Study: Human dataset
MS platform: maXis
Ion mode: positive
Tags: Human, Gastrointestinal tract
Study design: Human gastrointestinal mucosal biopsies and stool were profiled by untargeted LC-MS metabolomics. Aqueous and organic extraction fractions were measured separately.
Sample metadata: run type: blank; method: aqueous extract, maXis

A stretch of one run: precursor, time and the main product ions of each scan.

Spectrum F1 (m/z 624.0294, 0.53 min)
mz: [622.0288, 540.0051, 477.9886, 558.0157, 393.9699, 475.9930, 624.0305, 455.9863, 331.9529, 413.9770, 415.9710, 541.0076, 289.9439, 351.9592]
intensity: [100, 11, 5, 3, 3, 3, 3, 2, 2, 2, 2, 1, 1, 1]

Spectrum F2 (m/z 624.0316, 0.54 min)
mz: [622.0288, 540.0052, 477.9874, 558.0151, 475.9916, 455.9859, 393.9702, 624.0303, 413.9778, 415.9715, 331.9537, 541.0061, 351.9590, 289.9430]
intensity: [100, 11, 5, 4, 3, 3, 3, 2, 2, 2, 2, 2, 1, 1]

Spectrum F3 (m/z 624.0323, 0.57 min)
mz: [622.0287, 540.0046, 477.9880, 558.0140, 455.9848, 393.9692, 475.9922, 624.0311, 413.9758, 331.9524, 415.9716, 541.0075, 351.9587]
intensity: [100, 11, 5, 5, 2, 2, 2, 2, 2, 2, 1, 1, 1]

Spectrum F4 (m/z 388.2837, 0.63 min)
mz: [123.0075, 139.0046, 157.0144, 173.0092, 129.0566, 235.1351, 154.9994, 159.0134, 101.0594, 121.0125, 151.0373, 163.0370, 111.0437, 253.1428, 171.0332, 124.0064, 106.9765, 120.9959, 309.9416, 153.0163, 149.0219, 174.9922]
intensity: [100, 81, 59, 54, 44, 42, 36, 36, 34, 22, 22, 21, 20, 20, 19, 18, 17, 16, 15, 15, 14, 14]

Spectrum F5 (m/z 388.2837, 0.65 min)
mz: [123.0075, 139.0038, 173.0070, 157.0118, 129.0544, 253.1458, 163.0385, 167.0327, 181.0541, 155.0005, 195.0662, 235.1321, 153.0042, 140.0023, 185.0404, 111.0435, 151.0405, 121.0109, 191.0720, 87.0967, 269.1379, 138.0247]
intensity: [100, 81, 46, 41, 37, 36, 27, 27, 24, 22, 20, 19, 19, 18, 17, 17, 17, 16, 16, 15, 15, 14]

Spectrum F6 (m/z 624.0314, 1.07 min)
mz: [622.0291, 540.0042, 477.9880, 558.0146, 475.9921, 393.9688, 415.9708, 455.9858, 413.9761, 624.0317, 331.9529, 541.0063, 351.9589, 457.9811, 289.9417]
intensity: [100, 11, 5, 4, 3, 3, 2, 2, 2, 2, 2, 2, 1, 1, 1]

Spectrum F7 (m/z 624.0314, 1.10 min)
mz: [622.0284, 540.0044, 477.9883, 558.0140, 393.9690, 475.9915, 455.9858, 331.9514, 413.9741, 624.0317, 415.9695, 351.9580, 541.0067, 289.9411, 457.9802]
intensity: [100, 12, 5, 4, 3, 3, 2, 2, 2, 2, 2, 2, 1, 1, 1]

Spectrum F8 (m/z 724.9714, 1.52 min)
mz: [701.9591, 703.9583, 702.9514, 560.9850, 724.9810, 255.1059, 711.9539, 315.9756, 321.7540, 103.9538, 681.9601, 441.7766, 683.9406, 278.9212, 582.0927, 265.9561, 348.9094, 236.9355, 582.0170, 685.9473, 704.9670, 448.2340]
intensity: [100, 45, 32, 24, 22, 21, 20, 18, 18, 17, 17, 17, 16, 16, 16, 15, 15, 15, 15, 15, 15, 15]

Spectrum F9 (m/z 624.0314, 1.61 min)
mz: [622.0288, 540.0041, 477.9875, 558.0147, 393.9698, 455.9850, 475.9927, 624.0333, 413.9759, 415.9712, 331.9525, 541.0070, 351.9585, 289.9412]
intensity: [100, 11, 5, 4, 3, 2, 2, 2, 2, 2, 2, 1, 1, 1]

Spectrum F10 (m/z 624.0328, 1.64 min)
mz: [622.0285, 540.0043, 477.9885, 393.9688, 558.0159, 455.9849, 475.9940, 624.0311, 415.9698, 541.0089, 413.9762, 331.9518, 351.9577, 289.9424, 457.9814]
intensity: [100, 12, 6, 4, 4, 3, 3, 2, 2, 2, 2, 2, 1, 1, 1]

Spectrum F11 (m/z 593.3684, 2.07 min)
mz: [425.1790, 426.1833, 427.1796, 424.1701, 375.1989, 178.1196, 423.1644, 315.1991, 342.8513, 420.9062, 269.9030, 301.1412, 376.2041, 245.1071, 593.3651, 374.1724, 235.9089, 305.7915, 396.1525, 557.7795, 222.9694, 288.8953]
intensity: [100, 23, 17, 12, 10, 8, 7, 6, 6, 6, 6, 6, 6, 6, 6, 5, 5, 5, 5, 5, 5, 5]

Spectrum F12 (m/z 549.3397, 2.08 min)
mz: [381.1551, 382.1538, 383.1492, 380.1468, 549.3349, 260.1150, 343.0427, 353.8770, 494.0005, 258.1057, 331.1096, 356.1692, 458.8343, 268.2662, 155.0735, 386.1086, 111.0421, 224.0035, 252.0801, 184.9486, 298.0893, 324.9105]
intensity: [100, 15, 12, 10, 6, 5, 5, 5, 5, 5, 4, 4, 4, 4, 4, 4, 4, 4, 4, 4, 4, 4]

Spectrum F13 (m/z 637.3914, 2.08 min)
mz: [469.2050, 470.2099, 468.1967, 471.2124, 419.2224, 291.1667, 61.0725, 391.0889, 233.0690, 419.2725, 133.0835, 164.0999, 214.0696, 469.2864, 195.1414, 243.1163, 472.2018, 273.9445, 376.2284, 177.1155, 267.1702, 563.2526]
intensity: [100, 24, 17, 15, 13, 13, 12, 10, 9, 9, 9, 9, 9, 9, 9, 9, 9, 8, 8, 8, 8, 8]

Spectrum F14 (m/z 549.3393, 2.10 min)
mz: [381.1542, 547.3386, 382.1578, 361.1721, 383.1571, 301.1515, 198.8659, 331.1829, 432.0715, 124.0806, 181.0898, 248.0504, 172.0754, 447.5111, 134.0856, 341.1566, 285.1035, 355.1907, 382.1971, 234.0350, 301.9557, 381.2326]
intensity: [100, 23, 17, 15, 15, 14, 13, 13, 12, 12, 12, 11, 11, 11, 11, 11, 11, 11, 11, 10, 10, 10]

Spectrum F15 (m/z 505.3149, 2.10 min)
mz: [337.1288, 338.1285, 336.1154, 119.8832, 182.0433, 323.2179, 339.1243, 339.1696, 218.9599, 228.0527, 184.1097, 249.9323, 233.0356, 151.0235, 271.1650, 457.9830, 485.2970, 137.0154, 164.9974, 384.8870, 162.9535, 189.8875]
intensity: [100, 26, 15, 11, 10, 10, 10, 10, 9, 9, 9, 9, 9, 8, 8, 8, 8, 8, 8, 8, 8, 8]

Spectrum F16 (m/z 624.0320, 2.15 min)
mz: [622.0292, 540.0050, 477.9878, 558.0168, 393.9711, 475.9920, 455.9855, 624.0313, 413.9752, 415.9699, 541.0081, 331.9520, 351.9598]
intensity: [100, 11, 5, 3, 3, 3, 2, 2, 2, 2, 2, 2, 1]

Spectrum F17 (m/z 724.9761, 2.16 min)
mz: [701.9608, 703.9567, 582.0097, 702.9598, 663.9144, 681.9498, 146.0981, 683.9538, 478.2726, 221.1685, 455.9902, 393.2953, 555.1818, 141.0183, 168.1065, 287.1458, 493.0344, 596.1666, 448.1126, 101.0196, 300.8756, 421.9305]
intensity: [100, 55, 37, 22, 18, 17, 15, 15, 13, 13, 13, 12, 12, 12, 12, 12, 12, 12, 11, 11, 11, 11]

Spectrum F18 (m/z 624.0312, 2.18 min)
mz: [622.0286, 540.0053, 477.9895, 558.0146, 393.9690, 475.9936, 455.9865, 624.0328, 415.9700, 541.0076, 413.9770, 331.9529, 289.9425, 351.9595, 353.9550]
intensity: [100, 10, 5, 4, 4, 3, 3, 2, 2, 2, 2, 2, 1, 1, 1]

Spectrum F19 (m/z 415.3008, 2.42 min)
mz: [415.3025, 102.9688, 132.9785, 111.0400, 255.1729, 140.1416, 273.2015, 166.0050, 256.8617, 120.0835, 184.0495, 251.1531, 333.1781, 387.2023, 103.0374, 268.0254, 397.2597, 147.9685, 193.0616, 186.9870, 301.1688, 230.0141]
intensity: [100, 9, 8, 8, 7, 7, 7, 7, 7, 7, 7, 7, 7, 7, 7, 6, 6, 6, 6, 6, 6, 6]

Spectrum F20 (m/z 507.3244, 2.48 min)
mz: [507.3239, 381.1815, 315.1891, 376.4539, 224.8939, 224.9404, 227.1190, 175.0706, 286.9308, 343.4054, 348.6559, 393.2897, 148.0304, 123.1164, 192.0758, 337.1375, 340.1532, 504.2882, 301.1325, 340.2266, 378.1451, 200.1029]
intensity: [100, 19, 13, 12, 12, 11, 11, 11, 10, 10, 10, 10, 10, 10, 10, 10, 10, 9, 9, 9, 9, 9]

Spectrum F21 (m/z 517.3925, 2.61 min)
mz: [179.0006, 194.9962, 517.3888, 229.0048, 214.9854, 197.0116, 180.9833, 213.0045, 164.9849, 210.9931, 309.1377, 295.1190, 182.9973, 311.1115, 515.3540, 195.9982, 230.0006, 311.1378, 277.1079, 198.9883, 199.0276, 181.9800]
intensity: [100, 96, 92, 69, 58, 48, 47, 43, 42, 38, 33, 26, 18, 18, 17, 16, 16, 16, 15, 15, 14, 14]

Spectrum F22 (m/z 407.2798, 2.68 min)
mz: [407.2803, 327.2283, 281.1705, 222.0379, 295.1541, 236.1008, 346.6860, 252.1081, 331.2759, 169.0492, 148.1225, 293.1839, 321.2109, 335.3040, 225.8214, 259.1730, 267.0983, 337.1519, 351.2458, 97.0624, 328.2259, 368.4350]
intensity: [100, 39, 12, 11, 10, 8, 8, 8, 7, 7, 7, 7, 7, 7, 7, 7, 7, 7, 7, 6, 6, 6]

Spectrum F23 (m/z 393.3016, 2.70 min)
mz: [393.2997, 281.1732, 391.2078, 149.0219, 221.1299, 153.1320, 373.3314, 165.1144, 181.0546, 134.1010, 192.1454, 273.1491, 281.2571, 147.1229, 181.1696, 347.2569, 124.0576, 135.1158, 171.9994, 173.0254, 186.1016, 148.9125]
intensity: [100, 25, 19, 17, 13, 13, 12, 12, 12, 11, 11, 11, 11, 11, 10, 10, 10, 10, 10, 10, 10, 9]

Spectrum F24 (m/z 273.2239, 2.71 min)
mz: [273.2244, 149.0969, 203.1486, 147.1164, 185.1316, 131.0889, 163.1133, 111.0857, 135.0812, 97.0743, 258.1967, 271.2097, 123.0787, 121.1008, 191.1465, 160.1260, 107.0870, 171.1161, 164.1096, 148.0907, 189.1671, 215.1829]
intensity: [100, 27, 26, 24, 23, 19, 18, 17, 17, 16, 15, 15, 14, 14, 14, 14, 13, 12, 12, 12, 12, 12]

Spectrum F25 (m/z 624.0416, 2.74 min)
mz: [622.0380, 540.0126, 477.9967, 558.0231, 393.9753, 455.9933, 475.9989, 624.0417, 541.0144, 415.9771, 413.9817, 331.9600, 351.9632, 274.9367]
intensity: [100, 12, 4, 4, 3, 3, 3, 2, 2, 2, 2, 1, 1, 1]

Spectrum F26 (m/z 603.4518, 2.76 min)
mz: [603.4524, 301.1442, 237.0319, 321.2430, 439.2361, 428.2658, 325.2740, 214.0851, 318.7795, 325.9095, 184.0744, 250.0751, 583.6732, 400.8618, 404.2797, 215.0255, 176.0727, 324.2323, 205.0558, 229.0034, 587.9647, 179.9073]
intensity: [100, 11, 7, 7, 6, 6, 5, 5, 5, 5, 5, 5, 5, 5, 5, 5, 5, 5, 5, 5, 5, 4]

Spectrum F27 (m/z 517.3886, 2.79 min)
mz: [515.3875, 178.9997, 194.9933, 517.3876, 197.0089, 229.0001, 213.0053, 214.9842, 277.1063, 180.9796, 164.9850, 214.0033, 295.1162, 198.0093, 311.1165, 166.9867, 197.9761, 198.9926, 310.1411, 210.9910, 195.9966, 312.1136]
intensity: [100, 92, 67, 66, 46, 42, 40, 32, 32, 25, 24, 23, 22, 21, 17, 15, 15, 14, 14, 13, 13, 13]

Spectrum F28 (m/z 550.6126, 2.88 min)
mz: [550.6123, 298.3384, 297.3273, 440.8725, 548.0360, 547.4670, 146.9052, 514.4119, 287.2315, 129.0641, 421.3810, 278.9013, 411.9760, 286.9385, 327.0987, 393.2888, 548.3031, 327.0016, 341.0452, 501.3409, 503.3457, 265.0720]
intensity: [100, 10, 9, 7, 5, 5, 5, 5, 5, 5, 5, 5, 5, 4, 4, 4, 4, 4, 4, 4, 4, 4]

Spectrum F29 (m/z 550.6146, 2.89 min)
mz: [550.6129, 381.1476, 199.9421, 122.0580, 150.0566, 243.1512, 257.0184, 251.0351, 345.2326, 380.1279, 382.1455, 311.2801, 326.1584, 132.9801, 247.1222, 258.0232, 185.1088, 364.1354, 499.0973, 503.3828, 155.0626, 381.2040]
intensity: [100, 15, 6, 6, 6, 6, 6, 6, 6, 5, 5, 5, 5, 5, 5, 5, 5, 5, 5, 5, 4, 4]

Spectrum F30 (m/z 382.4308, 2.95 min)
mz: [382.4305, 214.2471, 195.1691, 163.1455, 138.0732, 365.2974, 127.0693, 216.2517, 280.1452, 108.0853, 140.1150, 254.2284, 185.1076, 242.2750, 309.1658, 111.0795, 151.0691, 361.2437, 176.0657, 257.0091, 247.2350, 309.0924]
intensity: [100, 19, 15, 10, 8, 8, 8, 8, 8, 8, 8, 8, 8, 8, 8, 7, 7, 7, 7, 7, 7, 7]

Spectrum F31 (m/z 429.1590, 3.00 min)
mz: [121.9640, 144.9800, 233.0534, 105.9514, 146.9764, 103.9528, 131.9587, 133.9569, 164.9661, 235.0509, 219.0435, 191.0021, 289.1733, 182.9858, 123.9613, 174.0270, 427.2927, 142.8609, 262.0960, 104.9575, 154.9548, 187.0195]
intensity: [100, 91, 80, 69, 66, 65, 59, 56, 56, 49, 44, 41, 37, 36, 35, 35, 33, 33, 33, 32, 32, 31]

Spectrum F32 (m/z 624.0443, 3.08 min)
mz: [622.0400, 540.0159, 558.0258, 477.9966, 393.9782, 455.9948, 476.0025, 331.9599, 413.9850, 624.0446, 415.9791, 351.9647, 457.9944, 289.9491, 541.0182, 291.9429, 353.9601, 478.9988, 373.9704, 269.9424]
intensity: [100, 16, 6, 6, 4, 4, 4, 3, 3, 2, 2, 2, 2, 2, 2, 1, 1, 1, 1, 1]

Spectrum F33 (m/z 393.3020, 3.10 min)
mz: [393.3013, 281.1760, 134.0982, 149.0296, 333.0990, 203.0246, 391.2188, 341.9693, 158.9925, 275.7375, 112.9684, 373.2128, 185.0105, 245.0698, 135.1009, 124.0889, 182.9829, 251.1690, 71.9755, 145.0185, 323.2579, 330.1742]
intensity: [100, 21, 10, 9, 5, 5, 4, 4, 4, 4, 4, 4, 4, 4, 4, 4, 4, 4, 4, 4, 4, 4]

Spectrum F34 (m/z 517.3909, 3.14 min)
mz: [194.9957, 179.0000, 197.0113, 210.9928, 229.0007, 180.9803, 295.1210, 214.9872, 164.9841, 213.0071, 517.3931, 196.9736, 195.9975, 182.9955, 277.1105, 247.0048, 214.0050, 291.1279, 232.9729, 309.1341, 184.8829, 230.0058]
intensity: [100, 53, 51, 43, 39, 32, 27, 24, 24, 21, 18, 18, 17, 15, 15, 13, 13, 12, 11, 11, 11, 11]

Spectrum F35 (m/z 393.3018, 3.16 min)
mz: [393.3003, 281.1734, 134.0959, 149.0228, 150.0297, 211.0494, 322.2539, 279.0875, 211.0754, 323.2645, 173.0106, 195.0408, 331.1821, 130.0576, 258.0383, 176.0768, 116.9880, 159.0661, 336.1127, 227.1138, 125.8619, 184.9912]
intensity: [100, 19, 7, 6, 6, 3, 3, 3, 3, 3, 3, 3, 3, 3, 3, 3, 3, 2, 2, 2, 2, 2]

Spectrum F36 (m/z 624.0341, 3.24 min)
mz: [622.0286, 540.0049, 477.9875, 558.0165, 475.9930, 455.9878, 393.9702, 541.0068, 624.0309, 415.9726, 413.9753, 331.9525, 289.9425, 351.9609, 457.9816, 311.9449, 125.9911, 287.9462, 329.9575]
intensity: [100, 14, 7, 5, 4, 4, 3, 3, 3, 3, 2, 2, 2, 2, 1, 1, 1, 1, 1]

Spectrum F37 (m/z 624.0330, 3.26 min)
mz: [622.0283, 540.0053, 477.9888, 558.0143, 393.9698, 624.0325, 475.9938, 413.9772, 455.9856, 541.0051, 331.9548, 415.9701, 289.9411, 395.9650, 457.9840, 353.9542]
intensity: [100, 13, 6, 4, 3, 3, 3, 3, 3, 2, 2, 2, 2, 1, 1, 1]

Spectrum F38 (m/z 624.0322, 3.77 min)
mz: [622.0293, 540.0050, 477.9890, 558.0162, 393.9692, 475.9939, 455.9866, 415.9716, 624.0329, 413.9753, 541.0090, 351.9615, 331.9529, 457.9828, 311.9449, 287.9457, 289.9420]
intensity: [100, 13, 6, 5, 4, 4, 3, 2, 2, 2, 2, 2, 2, 1, 1, 1, 1]

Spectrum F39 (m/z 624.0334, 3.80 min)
mz: [622.0292, 540.0051, 477.9888, 558.0160, 455.9857, 393.9694, 475.9941, 413.9770, 415.9711, 331.9526, 624.0313, 351.9601, 353.9561, 289.9415, 541.0058, 457.9820, 269.9362, 290.9262, 287.9469]
intensity: [100, 14, 6, 4, 4, 4, 3, 3, 3, 2, 2, 2, 2, 2, 1, 1, 1, 1, 1]

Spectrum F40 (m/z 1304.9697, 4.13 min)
mz: [701.9567, 703.9555, 711.9561, 683.9511, 702.9684, 685.9461, 713.9591, 1288.8865, 622.0266, 572.2322, 331.8764, 885.2817, 712.9634, 290.9225, 536.1635, 778.1561, 902.9162, 964.7745, 198.9387, 375.0533, 611.5574, 683.7221]
intensity: [100, 33, 25, 18, 16, 12, 12, 8, 7, 6, 6, 6, 5, 5, 5, 5, 5, 5, 5, 5, 5, 5]

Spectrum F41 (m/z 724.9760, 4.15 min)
mz: [701.9571, 703.9559, 683.9529, 681.9500, 582.0143, 713.9462, 702.9720, 176.9885, 561.0004, 704.9609, 724.9752, 711.9544, 644.0112, 603.0342, 181.9601, 677.9523, 190.9957, 363.2719, 622.0265, 708.9272, 402.6992, 439.9825]
intensity: [100, 48, 40, 35, 28, 25, 23, 15, 14, 13, 13, 13, 12, 11, 11, 11, 11, 11, 11, 11, 10, 10]

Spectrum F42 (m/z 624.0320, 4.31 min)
mz: [622.0289, 540.0047, 477.9875, 558.0156, 475.9929, 393.9697, 624.0314, 455.9869, 331.9523, 415.9716, 413.9756, 541.0065, 351.9597, 289.9422]
intensity: [100, 11, 6, 5, 3, 3, 3, 2, 2, 2, 2, 2, 1, 1]

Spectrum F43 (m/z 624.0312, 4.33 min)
mz: [622.0286, 540.0051, 477.9882, 558.0151, 475.9917, 455.9866, 393.9690, 624.0306, 415.9713, 331.9518, 413.9763, 541.0073, 351.9580, 125.9906, 289.9422]
intensity: [100, 11, 5, 5, 3, 2, 2, 2, 2, 2, 2, 2, 1, 1, 1]

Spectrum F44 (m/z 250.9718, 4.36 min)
mz: [115.9588, 133.9696, 116.9616, 173.8699, 113.9654, 168.8701, 185.9273, 227.9505, 188.2120, 131.9831, 107.8996, 171.9032, 208.9370, 148.0796, 152.9504, 167.9101, 171.0121, 182.9319, 204.1534, 118.9933, 174.9344, 141.9734]
intensity: [100, 27, 13, 13, 9, 9, 9, 8, 8, 8, 7, 7, 7, 7, 7, 7, 7, 7, 7, 7, 7, 7]

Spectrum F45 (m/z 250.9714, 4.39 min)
mz: [115.9589, 133.9698, 113.9661, 168.9424, 188.9490, 168.9251, 227.9565, 203.9433, 118.9967, 167.9209, 132.9990, 51.9926, 153.0027, 185.9316, 221.8980, 176.9435, 201.8792, 139.0728, 169.9826, 124.0806, 211.9797, 224.9802]
intensity: [100, 41, 15, 14, 14, 13, 12, 11, 11, 11, 10, 9, 9, 9, 9, 9, 9, 9, 9, 9, 9, 9]

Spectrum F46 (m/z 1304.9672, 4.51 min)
mz: [703.9573, 701.9611, 702.9602, 622.0244, 1173.8687, 683.9466, 291.9845, 685.2378, 685.9450, 703.0142, 665.9343, 711.9610, 1025.3119, 288.9491, 795.4622, 704.9711, 712.0227, 697.9974, 702.8109, 333.9474, 701.6262, 305.8643]
intensity: [100, 74, 42, 29, 17, 17, 15, 15, 14, 14, 13, 13, 12, 12, 11, 11, 11, 11, 11, 11, 11, 10]

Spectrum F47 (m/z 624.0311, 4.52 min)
mz: [622.0287, 540.0044, 477.9877, 558.0150, 393.9698, 475.9920, 455.9857, 415.9704, 624.0347, 413.9749, 331.9536, 541.0080, 351.9583, 353.9545]
intensity: [100, 11, 5, 4, 3, 3, 3, 2, 2, 2, 2, 1, 1, 1]

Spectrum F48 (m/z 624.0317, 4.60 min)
mz: [622.0289, 540.0050, 477.9874, 558.0139, 475.9916, 393.9702, 455.9852, 415.9720, 624.0333, 541.0061, 413.9760, 331.9530, 289.9415, 351.9584]
intensity: [100, 13, 4, 4, 3, 3, 3, 2, 2, 2, 2, 1, 1, 1]

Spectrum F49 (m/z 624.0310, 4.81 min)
mz: [622.0283, 540.0045, 477.9879, 558.0147, 393.9704, 475.9917, 624.0317, 455.9849, 415.9717, 413.9750, 331.9526, 541.0074, 351.9586]
intensity: [100, 10, 4, 4, 3, 2, 2, 2, 2, 2, 2, 1, 1]

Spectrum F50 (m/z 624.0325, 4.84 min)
mz: [622.0287, 540.0054, 477.9878, 558.0152, 475.9924, 393.9694, 455.9860, 413.9751, 624.0324, 415.9717, 541.0078, 331.9525, 351.9587]
intensity: [100, 11, 5, 4, 3, 3, 2, 2, 2, 2, 2, 2, 1]

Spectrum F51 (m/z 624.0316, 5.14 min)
mz: [622.0287, 540.0042, 477.9881, 558.0143, 475.9917, 393.9693, 624.0303, 455.9852, 413.9754, 415.9703, 541.0071, 331.9526, 351.9587, 289.9420, 457.9822, 125.9901]
intensity: [100, 12, 4, 4, 3, 3, 3, 2, 2, 2, 2, 2, 1, 1, 1, 1]

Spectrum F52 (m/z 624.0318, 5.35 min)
mz: [622.0289, 540.0048, 477.9884, 558.0142, 393.9698, 475.9920, 624.0311, 413.9754, 455.9861, 331.9527, 415.9713, 351.9589, 541.0073, 289.9420]
intensity: [100, 12, 5, 4, 3, 3, 3, 3, 2, 2, 2, 2, 1, 1]

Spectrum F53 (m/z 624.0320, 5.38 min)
mz: [622.0285, 540.0046, 477.9873, 558.0149, 393.9694, 475.9930, 455.9852, 624.0336, 413.9758, 415.9715, 331.9536, 541.0070]
intensity: [100, 11, 5, 4, 3, 3, 3, 2, 2, 2, 2, 1]

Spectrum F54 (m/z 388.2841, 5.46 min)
mz: [139.0039, 123.0076, 173.0104, 157.0132, 111.0441, 129.0529, 101.0580, 121.0142, 137.0210, 115.9585, 195.0662, 253.1404, 153.0154, 137.0110, 125.0038, 149.0204, 225.1173, 155.9972, 154.9993, 141.0172, 192.9095, 171.0315]
intensity: [100, 84, 32, 30, 28, 21, 21, 21, 20, 20, 20, 19, 19, 18, 18, 18, 18, 17, 16, 15, 15, 14]

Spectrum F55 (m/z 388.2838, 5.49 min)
mz: [123.0097, 157.0133, 139.0039, 154.9980, 139.9997, 153.0197, 235.1349, 185.0438, 101.0584, 323.2248, 195.0652, 111.0426, 129.0534, 167.0336, 173.0086, 71.0919, 159.0048, 232.8958, 124.0075, 192.8847, 72.0420, 149.0269]
intensity: [100, 70, 58, 44, 41, 38, 38, 34, 32, 28, 26, 26, 25, 25, 24, 23, 20, 19, 18, 18, 17, 17]

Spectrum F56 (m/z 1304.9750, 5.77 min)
mz: [701.9564, 703.9549, 683.9451, 705.9556, 704.9507, 518.2682, 301.3013, 1304.9708, 705.8182, 369.9431, 602.0161, 888.6438, 499.6811, 977.2612, 498.7533, 644.0368, 484.7971, 703.2593, 750.7328, 755.7081, 699.7478, 702.4794]
intensity: [100, 63, 20, 19, 17, 15, 14, 13, 12, 12, 12, 11, 11, 11, 10, 9, 9, 9, 9, 9, 8, 8]

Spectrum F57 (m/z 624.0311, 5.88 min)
mz: [622.0290, 540.0058, 477.9885, 558.0151, 393.9698, 475.9926, 413.9762, 624.0325, 455.9866, 415.9708, 331.9522, 541.0077, 351.9603]
intensity: [100, 11, 5, 4, 3, 2, 2, 2, 2, 2, 2, 1, 1]

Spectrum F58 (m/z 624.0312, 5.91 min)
mz: [622.0287, 540.0050, 477.9880, 558.0140, 475.9932, 393.9695, 455.9872, 413.9760, 624.0336, 331.9545, 415.9717, 351.9605, 289.9438, 541.0073, 373.9644, 125.9910, 457.9824]
intensity: [100, 12, 5, 4, 4, 3, 3, 3, 2, 2, 2, 2, 1, 1, 1, 1, 1]

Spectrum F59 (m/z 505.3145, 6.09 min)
mz: [337.1293, 338.1351, 336.1243, 176.0644, 339.1286, 287.1490, 340.2017, 243.0823, 389.2043, 139.0448, 318.1598, 156.9953, 336.9512, 165.0562, 139.0730, 243.0544, 149.0226, 249.1411, 288.9291, 363.0028, 197.1206, 122.9914]
intensity: [100, 23, 13, 10, 9, 9, 8, 7, 7, 7, 7, 7, 7, 7, 6, 6, 6, 6, 6, 6, 6, 6]

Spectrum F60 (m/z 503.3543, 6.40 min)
mz: [503.3546, 337.1252, 293.2189, 190.1149, 67.0157, 221.0029, 288.1996, 398.1171, 267.1538, 268.7775, 236.9632, 381.1562, 406.2330, 467.1142, 320.2301, 343.2177, 452.3639, 283.2337, 385.1443, 282.8492, 387.2224, 189.1650]
intensity: [100, 28, 16, 13, 12, 12, 12, 12, 11, 11, 11, 10, 10, 10, 10, 10, 10, 10, 10, 9, 9, 9]

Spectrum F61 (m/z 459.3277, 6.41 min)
mz: [459.3304, 293.1037, 343.2153, 185.1141, 130.0538, 363.1882, 365.2101, 160.9954, 300.1641, 163.0575, 317.2031, 333.1489, 336.0665, 301.1405, 229.1587, 318.0569, 125.0989, 313.9545, 323.2178, 102.0952, 345.2424, 403.1660]
intensity: [100, 18, 13, 11, 11, 11, 10, 9, 9, 9, 9, 9, 9, 9, 8, 8, 8, 8, 8, 8, 8, 8]

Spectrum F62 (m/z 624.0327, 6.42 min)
mz: [622.0291, 540.0047, 558.0154, 477.9881, 393.9704, 624.0301, 475.9925, 455.9863, 413.9773, 415.9718, 541.0070, 331.9525, 289.9420]
intensity: [100, 13, 5, 4, 4, 3, 3, 3, 2, 2, 2, 2, 1]

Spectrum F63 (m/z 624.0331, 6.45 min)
mz: [622.0294, 540.0051, 477.9886, 558.0165, 475.9928, 393.9700, 455.9883, 413.9754, 331.9527, 624.0316, 415.9736, 541.0072, 309.9496]
intensity: [100, 15, 5, 4, 4, 3, 3, 2, 2, 2, 2, 1, 1]
